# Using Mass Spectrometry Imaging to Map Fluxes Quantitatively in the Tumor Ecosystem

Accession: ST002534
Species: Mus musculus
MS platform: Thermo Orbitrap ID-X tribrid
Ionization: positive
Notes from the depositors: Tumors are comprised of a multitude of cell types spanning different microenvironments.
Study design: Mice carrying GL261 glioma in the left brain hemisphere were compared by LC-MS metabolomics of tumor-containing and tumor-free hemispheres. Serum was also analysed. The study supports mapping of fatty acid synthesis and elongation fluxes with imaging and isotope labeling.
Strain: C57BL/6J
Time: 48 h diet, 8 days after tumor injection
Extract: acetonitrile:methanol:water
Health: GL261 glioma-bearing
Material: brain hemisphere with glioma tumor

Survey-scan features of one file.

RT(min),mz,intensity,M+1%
6.84,249.063,2.0e4,-
6.84,170.092,1.4e4,-
6.84,334.073,1.3e4,-
6.84,213.095,1.2e4,-
6.84,95.060,1.2e4,-
6.84,427.151,1.2e4,-
6.84,103.075,5.4e3,-
6.84,132.066,5.2e3,-
6.87,132.057,6.9e4,-
6.87,283.142,5.2e4,-
6.87,102.127,5.2e4,-
6.87,106.049,5.1e4,-
6.87,284.146,5.0e4,-
6.87,210.087,4.9e4,20
6.87,285.149,3.7e4,-
6.87,281.136,3.4e4,-
6.87,282.139,3.4e4,-
6.87,230.120,2.8e4,-
6.87,280.132,2.3e4,-
6.87,279.129,1.6e4,-
6.87,271.103,1.4e4,-
6.87,114.091,1.1e4,-
6.87,228.110,1.1e4,-
6.87,278.126,9.0e3,-
6.87,252.108,7.7e3,-
6.87,198.086,7.4e3,-
6.87,788.617,7.2e3,-
6.87,258.106,7.0e3,-
6.87,194.082,6.8e3,-
6.87,113.070,4.3e3,-
6.87,160.096,3.4e3,-
6.90,261.120,5.8e4,-
6.90,496.138,2.9e4,-
6.90,495.135,2.7e4,-
6.90,498.145,2.6e4,-
6.90,87.054,2.3e4,-
6.90,494.132,1.9e4,-
6.90,493.128,1.5e4,-
6.90,181.108,1.3e4,-
6.90,249.096,1.1e4,-
6.90,309.129,9.8e3,-
6.90,209.103,8.7e3,-
6.90,260.081,8.6e3,-
6.90,492.124,8.0e3,-
6.90,762.600,5.1e3,-
6.90,276.119,4.7e3,-
6.90,108.068,3.6e3,-
6.93,153.077,4.9e4,-
6.93,151.071,3.7e4,-
6.93,152.074,3.0e4,-
6.93,497.142,3.0e4,-
6.93,133.074,2.6e4,-
6.93,136.062,2.3e4,-
6.93,87.044,2.3e4,-
6.93,86.060,1.4e4,-
6.93,126.022,1.2e4,-
6.93,93.045,1.1e4,-
6.93,511.097,9.8e3,-
6.93,124.087,8.6e3,-
6.93,353.087,7.5e3,-
6.93,92.032,6.7e3,-
6.93,325.106,5.9e3,-
6.96,570.113,6.8e4,35
6.96,564.092,4.7e4,-
6.96,569.109,4.5e4,-
6.96,563.089,3.7e4,-
6.96,568.106,3.7e4,-
6.96,113.071,2.4e4,-
6.96,582.061,2.0e4,-
6.96,176.971,1.7e4,-
6.96,587.078,1.7e4,-
6.96,130.159,1.7e4,-
6.96,115.087,1.6e4,-
6.96,166.086,1.6e4,-
6.96,573.122,1.4e4,-
6.96,70.065,1.0e4,-
6.96,191.066,8.7e3,-
7.00,160.080,8.1e4,21
7.00,157.011,6.7e4,-
7.00,121.086,1.3e4,-
7.00,234.077,1.3e4,-
7.00,284.053,1.2e4,-
7.00,163.090,6.7e3,-
7.00,152.056,6.3e3,-
7.00,89.060,6.1e3,-
7.00,241.050,6.1e3,-
7.00,245.062,6.0e3,-
7.00,123.080,5.8e3,-
7.00,262.103,4.4e3,-
7.03,616.116,5.3e4,43
7.03,281.153,5.0e4,-
7.03,282.156,4.8e4,-
7.03,280.149,4.7e4,-
7.03,608.089,4.5e4,24
7.03,614.109,3.4e4,-
7.03,279.146,3.2e4,-
7.03,159.074,2.8e4,-
7.03,615.112,2.8e4,-
7.03,622.136,2.3e4,-
7.03,621.133,2.1e4,-
7.03,138.049,1.9e4,-
7.03,618.122,1.8e4,-
7.03,623.139,1.7e4,-
7.03,277.139,1.4e4,-
7.03,612.102,1.2e4,-
7.03,116.071,1.0e4,-
7.03,88.076,7.5e3,-
7.03,732.610,5.8e3,-
7.03,262.139,5.8e3,-
7.03,482.198,5.3e3,-
7.03,319.063,5.1e3,-
7.06,88.111,3.2e4,-
7.06,204.087,2.7e4,-
7.06,79.041,2.6e4,-
7.06,212.113,2.2e4,-
7.06,371.036,2.0e4,-
7.06,619.126,2.0e4,-
7.06,620.129,2.0e4,-
7.06,212.043,1.8e4,-
7.06,90.091,1.7e4,-
7.06,613.106,1.7e4,-
7.06,278.143,1.6e4,-
7.06,166.086,1.5e4,-
7.06,336.140,1.5e4,-
7.06,624.143,1.5e4,48
7.06,210.107,1.4e4,-
7.06,760.585,1.4e4,68
7.06,611.099,1.1e4,-
7.06,148.072,8.5e3,-
7.06,131.118,5.7e3,-
7.06,114.055,4.6e3,-
7.09,355.074,3.9e4,-
7.09,116.143,3.4e4,-
7.09,110.070,3.2e4,-
7.09,356.078,2.7e4,-
7.09,104.037,2.6e4,-
7.09,130.159,2.1e4,-
7.09,140.056,2.0e4,-
7.09,357.081,1.5e4,-
7.09,141.059,1.1e4,-
7.09,172.116,6.3e3,-
7.09,194.103,6.0e3,-
7.09,235.092,5.7e3,-
7.09,125.107,4.5e3,-
7.12,156.074,5.9e4,-
7.12,137.045,5.7e4,-
7.12,336.894,4.3e4,-
7.12,490.074,3.5e4,-
7.12,136.062,3.2e4,-
7.12,245.143,3.2e4,13
7.12,83.060,2.7e4,-
7.12,164.008,2.6e4,-
7.12,353.068,2.6e4,-
7.12,352.064,2.6e4,-
7.12,138.091,2.2e4,-
7.12,93.045,2.0e4,-
7.12,244.140,1.9e4,-
7.12,495.090,1.9e4,-
7.12,223.119,1.8e4,-
7.12,142.023,1.5e4,-
7.12,615.155,1.5e4,-
7.12,103.131,1.3e4,-
7.12,224.103,1.1e4,-
7.12,245.042,9.3e3,-
7.12,358.084,9.2e3,-
7.12,599.836,8.3e3,-
7.12,138.055,7.7e3,-
7.12,179.096,7.1e3,-
7.12,106.052,6.9e3,-
7.12,96.044,6.9e3,-
7.12,438.842,5.7e3,-
7.12,118.123,5.6e3,-
7.12,163.075,3.2e3,-
7.15,416.861,3.5e4,-
7.15,98.984,2.9e4,-
7.15,337.980,1.5e4,-
7.15,305.027,1.1e4,-
7.15,103.075,7.2e3,-
7.15,433.887,6.5e3,-
7.15,89.060,6.5e3,-
7.15,227.132,6.3e3,-
7.15,514.837,6.2e3,-
7.15,178.092,5.2e3,-
7.15,533.934,5.2e3,-
7.15,177.160,5.1e3,-
7.15,78.009,4.9e3,-
7.15,317.990,4.6e3,-
7.15,654.770,3.9e3,-
7.18,146.980,6.6e4,-
7.18,459.903,5.3e4,-
7.18,502.945,3.1e4,-
7.18,121.966,2.7e4,-
7.18,424.065,2.3e4,-
7.18,240.003,1.4e4,-
7.18,196.961,1.0e4,-
7.18,435.957,7.9e3,-
7.18,261.985,7.7e3,-
7.18,481.885,7.6e3,-
7.18,116.011,7.5e3,-
7.18,545.987,7.1e3,-
7.18,120.966,6.8e3,-
7.18,103.955,6.3e3,-
7.18,643.964,5.5e3,-
7.18,241.155,5.3e3,-
7.21,432.050,7.5e4,-
7.21,431.047,6.6e4,-
7.21,569.056,5.0e4,17
7.21,436.064,3.7e4,39
7.21,574.073,2.8e4,32
7.21,238.149,2.2e4,-
7.21,239.153,2.2e4,-
7.21,247.129,1.9e4,-
7.21,240.156,1.7e4,-
7.21,251.142,1.7e4,-
7.21,241.159,1.6e4,-
7.21,215.103,1.5e4,-
7.21,237.146,1.5e4,-
7.21,384.150,1.2e4,-
7.21,381.022,1.2e4,-
7.21,236.143,1.1e4,-
7.21,576.079,1.1e4,-
7.21,250.139,1.0e4,-
7.21,557.879,7.3e3,-
7.21,710.076,7.3e3,-
7.21,600.922,6.1e3,-
7.21,172.071,5.4e3,-
7.21,715.093,3.9e3,-
7.21,239.149,3.6e3,-
7.21,740.855,2.8e3,-
7.24,379.936,4.1e4,-
7.24,147.076,2.1e4,-
7.24,144.980,2.0e4,-
7.24,93.040,1.5e4,-
7.24,450.019,1.0e4,-
7.24,249.135,5.7e3,-
7.24,572.066,5.7e3,-
7.24,282.118,4.2e3,-
7.24,205.182,3.8e3,-
7.24,159.113,3.4e3,-
7.27,338.084,1.9e4,-
7.27,158.154,1.6e4,-
7.27,335.074,1.4e4,-
7.27,123.080,6.9e3,-
7.27,465.078,4.7e3,-
7.27,455.035,4.2e3,-
7.27,290.269,3.6e3,-
7.30,114.066,6.2e4,-
7.30,112.051,3.4e4,-
7.30,105.045,2.5e4,-
7.30,107.081,1.9e4,-
7.30,87.044,1.8e4,-
7.30,422.979,1.2e4,-
7.30,401.918,1.2e4,-
7.30,358.876,1.0e4,-
7.30,731.606,1.0e4,-
7.30,116.071,8.5e3,-
7.30,74.096,7.5e3,-
7.30,199.180,6.5e3,-
7.30,118.065,6.4e3,-
7.30,103.075,6.1e3,-
7.30,82.048,5.1e3,-
7.30,115.061,4.6e3,-
7.33,98.984,4.3e4,-
7.33,151.090,4.2e4,-
7.33,299.970,4.0e4,-
7.33,190.107,1.9e4,-
7.33,170.092,1.8e4,-
7.33,734.570,1.5e4,-
7.33,120.066,1.4e4,-
7.33,146.116,1.3e4,-
7.33,186.077,1.2e4,-
7.33,279.047,1.2e4,-
7.33,124.087,1.0e4,-
7.33,123.964,9.9e3,-
7.33,150.067,9.3e3,-
7.33,396.861,9.0e3,-
7.33,439.903,8.8e3,-
7.33,188.070,7.7e3,-
7.33,219.097,7.2e3,-
7.33,123.100,7.1e3,-
7.33,179.048,6.5e3,-
7.33,476.827,6.2e3,-
7.33,89.060,6.1e3,-
7.33,163.133,5.9e3,-
7.33,99.055,5.9e3,-
7.33,343.012,5.7e3,-
7.33,102.055,5.6e3,-
7.33,214.099,5.0e3,-
7.33,312.099,4.2e3,-
7.33,221.077,4.2e3,-
7.33,127.087,4.0e3,-
7.33,138.058,3.7e3,-
7.36,198.097,7.5e4,-
7.36,308.091,5.3e4,21
7.36,133.060,4.9e4,-
7.36,89.051,4.9e4,-
7.36,341.087,4.6e4,-
7.36,147.121,4.5e4,-
7.36,150.087,4.1e4,-
7.36,153.077,3.9e4,-
7.36,311.101,3.8e4,-
7.36,216.087,3.2e4,-
7.36,156.075,3.0e4,-
7.36,152.074,2.8e4,-
7.36,237.127,2.5e4,-
7.36,151.071,2.5e4,-
7.36,88.058,1.8e4,-
7.36,148.060,1.8e4,-
7.36,236.123,1.4e4,-
7.36,90.073,1.4e4,-
7.36,89.070,1.1e4,-
7.36,104.107,9.3e3,-
7.36,278.910,8.8e3,-
7.36,389.136,5.9e3,-
7.36,152.057,5.7e3,-
7.36,239.133,5.6e3,-
7.36,132.066,5.3e3,-
7.36,313.102,5.1e3,-
7.36,149.064,5.0e3,-
7.36,137.055,4.7e3,-
7.36,418.843,4.7e3,-
7.36,110.060,3.5e3,-
7.36,172.097,3.0e3,-
7.39,171.113,7.5e4,-
7.39,313.108,7.1e4,-
7.39,383.116,5.0e4,16
7.39,314.111,2.9e4,-
7.39,289.039,2.7e4,-
7.39,445.161,2.6e4,-
7.39,315.115,2.5e4,20
7.39,446.164,2.3e4,-
7.39,442.151,2.3e4,-
7.39,310.098,2.2e4,-
7.39,443.154,2.0e4,-
7.39,444.157,2.0e4,-
7.39,447.167,1.7e4,34
7.39,256.928,1.6e4,-
7.39,285.121,1.5e4,-
7.39,176.962,1.4e4,-
7.39,440.144,1.4e4,-
7.39,209.073,1.3e4,-
7.39,441.147,1.3e4,-
7.39,249.047,1.2e4,-
7.39,86.096,1.2e4,-
7.39,220.004,1.2e4,-
7.39,321.952,1.1e4,-
7.39,286.029,1.1e4,-
7.39,281.030,1.0e4,-
7.39,86.060,1.0e4,-
7.39,84.044,7.5e3,-
7.39,283.019,7.3e3,-
7.39,89.115,6.9e3,-
7.39,106.050,6.9e3,-
7.39,246.037,6.5e3,-
7.39,316.904,6.1e3,-
7.39,220.100,5.6e3,-
7.39,74.060,5.3e3,-
7.39,271.105,5.0e3,-
7.39,126.066,4.6e3,-
7.39,481.116,3.5e3,-
7.39,263.050,3.5e3,-
7.39,198.124,3.1e3,-
7.42,173.478,2.2e4,-
7.42,562.155,2.0e4,-
7.42,316.895,9.0e3,-
7.42,131.118,7.9e3,-
7.42,219.027,7.0e3,-
7.42,189.123,4.3e3,-
7.42,182.190,4.2e3,-
7.42,393.329,4.1e3,-
7.42,106.068,3.9e3,-
7.46,262.051,5.9e4,5
7.46,332.086,1.4e4,-
7.46,157.080,1.4e4,-
7.46,456.098,1.1e4,-
7.46,330.079,1.1e4,-
7.46,277.053,9.7e3,-
7.46,735.573,7.8e3,-
7.46,324.053,7.8e3,-
7.46,123.100,7.3e3,-
7.46,284.080,7.2e3,-
7.46,74.096,7.2e3,-
7.46,338.886,4.6e3,-
7.46,276.921,4.1e3,-
7.49,123.055,4.4e4,-
7.49,112.051,3.5e4,-
7.49,88.111,3.5e4,-
7.49,81.044,2.4e4,-
7.49,346.041,2.4e4,-
7.49,455.095,1.9e4,-
7.49,190.107,1.8e4,-
7.49,453.088,1.7e4,-
7.49,454.091,1.5e4,-
7.49,95.060,1.2e4,-
7.49,145.134,1.2e4,-
7.49,469.050,1.2e4,-
7.49,331.083,1.1e4,-
7.49,333.089,8.9e3,-
7.49,452.085,8.8e3,-
7.49,262.140,6.5e3,-
